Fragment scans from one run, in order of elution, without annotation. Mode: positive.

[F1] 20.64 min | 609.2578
+++, above 25% of base peak | 591.2499 592.2634 271.1792 177.1216 583.4715
++, 5-25% | 557.3915

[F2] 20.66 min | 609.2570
+++, above 25% of base peak | 609.2653
++, 5-25% | 591.2621 592.2926
+, below 5% | 592.2403 560.2724 531.2419 374.7785 376.2935 559.2173

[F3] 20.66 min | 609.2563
+++, above 25% of base peak | 609.2653
++, 5-25% | 591.2645
+, below 5% | 531.2440 592.2541 239.1794 213.1658 592.3273 99.0942 253.1593 551.2720 188.1692 287.0459 153.1119 578.2213 414.3729

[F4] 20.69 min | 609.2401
+++, above 25% of base peak | 591.2543 592.2677
++, 5-25% | 573.4701 163.1405 266.2175 333.2673 563.4528 209.1266

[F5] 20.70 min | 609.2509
+++, above 25% of base peak | 591.2697 591.4639 559.2014 592.2566 233.1743
++, 5-25% | 344.3183 365.3022

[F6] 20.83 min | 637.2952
+++, above 25% of base peak | 637.3034 581.2401 582.2367
++, 5-25% | 617.3883 583.2377 517.3656
+, below 5% | 393.1049

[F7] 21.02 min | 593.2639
+++, above 25% of base peak | 593.2684
++, 5-25% | 591.2548 574.3669
+, below 5% | 252.0687 221.1915 283.1935

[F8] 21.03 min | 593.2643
+++, above 25% of base peak | 593.2712
++, 5-25% | 591.2528
+, below 5% | 533.2618 279.1691 575.3699 111.0731

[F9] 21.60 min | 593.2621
+++, above 25% of base peak | 593.2702
++, 5-25% | 533.2465 301.2083 251.1335 310.2201 337.3199 245.2261
+, below 5% | 213.1416

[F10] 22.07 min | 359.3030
+++, above 25% of base peak | 85.0999 71.0847 95.0856 109.1002 81.0685 97.1003 83.0843 123.1149 341.3013 67.0534
++, 5-25% | 267.2679 69.0683 99.1163 137.1314 111.1150 57.0716 96.0871 82.0720

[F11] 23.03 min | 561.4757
+++, above 25% of base peak | 289.2485 271.2402 123.1143 95.0834 307.2598 149.1299 163.1445 109.1007 135.1150 81.0693 107.0852 121.0981 215.1786 561.4722 93.0696 189.1616 175.1443
++, 5-25% | 161.1284

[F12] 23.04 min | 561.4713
+++, above 25% of base peak | 271.2393 289.2499 95.0849 109.1017 307.2541 121.1011 163.1478 135.1160 561.4774 149.1301 175.1460 107.0843 81.0687 123.1150 119.0832 177.1618 105.0667 189.1632

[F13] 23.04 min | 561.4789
+++, above 25% of base peak | 271.2403 289.2517 109.1008 95.0849 135.1186 307.2614 121.1016 123.1156 175.1466 147.1136 149.1302 189.1635 81.0700 161.1291 525.4604 163.1467
++, 5-25% | 215.1781 544.4723

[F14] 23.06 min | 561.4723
+++, above 25% of base peak | 271.2417 289.2489 109.0998 95.0846 163.1462 121.1001 149.1310 123.1162 135.1149 107.0829 81.0701 161.1326 133.1007 137.1321 307.2603 147.1161 215.1782 175.1464

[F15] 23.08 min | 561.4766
+++, above 25% of base peak | 289.2493 109.1004 271.2419 95.0849 81.0691 135.1168 123.1167 149.1329 147.1162 137.1306 307.2596 163.1431 175.1473 161.1303 121.1009 133.1014 543.4730 215.1742

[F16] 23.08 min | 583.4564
+++, above 25% of base peak | 583.4596
++, 5-25% | 583.6207

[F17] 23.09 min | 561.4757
+++, above 25% of base peak | 271.2404 289.2497 109.1006 95.0854 135.1168 81.0698 307.2598 121.1003 123.1167 189.1608 163.1480 107.0845 149.1354 177.1606 201.1630 161.1311 175.1460 137.1308

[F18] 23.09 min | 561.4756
+++, above 25% of base peak | 289.2497 271.2377 95.0848 109.0994 123.1162 121.0999 149.1303 307.2619 215.1764 107.0864 81.0704 135.1170 175.1478 163.1474 189.1628 161.1303 177.1623
++, 5-25% | 272.2398

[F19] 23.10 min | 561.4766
+++, above 25% of base peak | 289.2499 95.0845 271.2399 149.1315 109.0996 307.2609 135.1159 81.0695 121.0992 163.1475 137.1317 189.1620 123.1186 215.1783 201.1617 543.4724 107.0845 147.1165

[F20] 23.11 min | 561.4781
+++, above 25% of base peak | 289.2509 109.1011 271.2390 95.0849 123.1160 135.1165 307.2635 163.1480 175.1470 149.1286 137.1322 121.1009 81.0715 161.1300 83.0847 215.1785 561.4846 133.1015

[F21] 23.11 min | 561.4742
+++, above 25% of base peak | 289.2489 95.0851 271.2386 109.1008 135.1168 123.1152 81.0685 149.1301 307.2575 121.1010 175.1459 189.1603 163.1480 147.1142 543.4688 215.1764 201.1607 137.1316

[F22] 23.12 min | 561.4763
+++, above 25% of base peak | 271.2418 289.2497 95.0842 109.1011 123.1154 121.1000 135.1190 81.0694 163.1455 149.1317 307.2618 107.0853 175.1452 147.1132 133.1006 561.4827 215.1790 543.4725

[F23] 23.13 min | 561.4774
+++, above 25% of base peak | 95.0850 271.2413 289.2542 109.0993 81.0704 123.1168 163.1456 135.1172 189.1600 121.1011 307.2623 175.1483 83.0838 161.1299 149.1327 107.0841 561.4722 290.2512

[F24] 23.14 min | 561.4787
+++, above 25% of base peak | 271.2416 109.1003 289.2509 95.0853 149.1340 135.1141 81.0692 123.1161 121.1005 307.2627 163.1478 107.0832 137.1320 561.4832 175.1486 147.1171 189.1626 543.4841

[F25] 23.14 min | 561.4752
+++, above 25% of base peak | 289.2507 271.2387 95.0840 109.1014 307.2616 123.1159 81.0701 121.1006 135.1152 149.1322 107.0854 161.1321 215.1760 177.1654 543.4791 137.1313
++, 5-25% | 175.1485 525.4594

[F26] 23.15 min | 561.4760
+++, above 25% of base peak | 289.2524 95.0842 271.2417 109.1004 81.0695 149.1312 123.1167 135.1176 307.2605 121.0990 163.1481 83.0843 215.1741 175.1489 561.4802 161.1298 189.1617 107.0841

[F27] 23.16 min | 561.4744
+++, above 25% of base peak | 271.2402 289.2506 95.0842 109.0991 135.1147 123.1168 81.0692 307.2612 121.0993 163.1475 149.1317 107.0852 543.4638 175.1487 147.1140 177.1611 215.1766 83.0858

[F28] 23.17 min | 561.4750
+++, above 25% of base peak | 289.2487 271.2418 95.0848 109.1004 135.1161 123.1148 307.2601 149.1323 81.0694 163.1480 175.1479 107.0843 121.0997 161.1317 137.1304 93.0698 215.1760 189.1603

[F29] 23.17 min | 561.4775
+++, above 25% of base peak | 271.2415 95.0852 289.2529 135.1155 149.1313 109.1017 81.0677 123.1156 163.1469 121.1003 307.2626 175.1487 137.1331 107.0850 189.1615 543.4722 561.4823 147.1174

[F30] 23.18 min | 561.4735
+++, above 25% of base peak | 271.2414 289.2515 95.0858 109.1007 123.1162 149.1311 163.1468 81.0682 307.2632 135.1179 107.0841 121.1016 175.1462 147.1159 83.0855 201.1617 189.1637 215.1772

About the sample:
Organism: Eremophila metallicorum
Mass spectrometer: micrOTOF-Q II
Sample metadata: setting: eremean; phylogenetic clade: h12; material: leaf extract
Title: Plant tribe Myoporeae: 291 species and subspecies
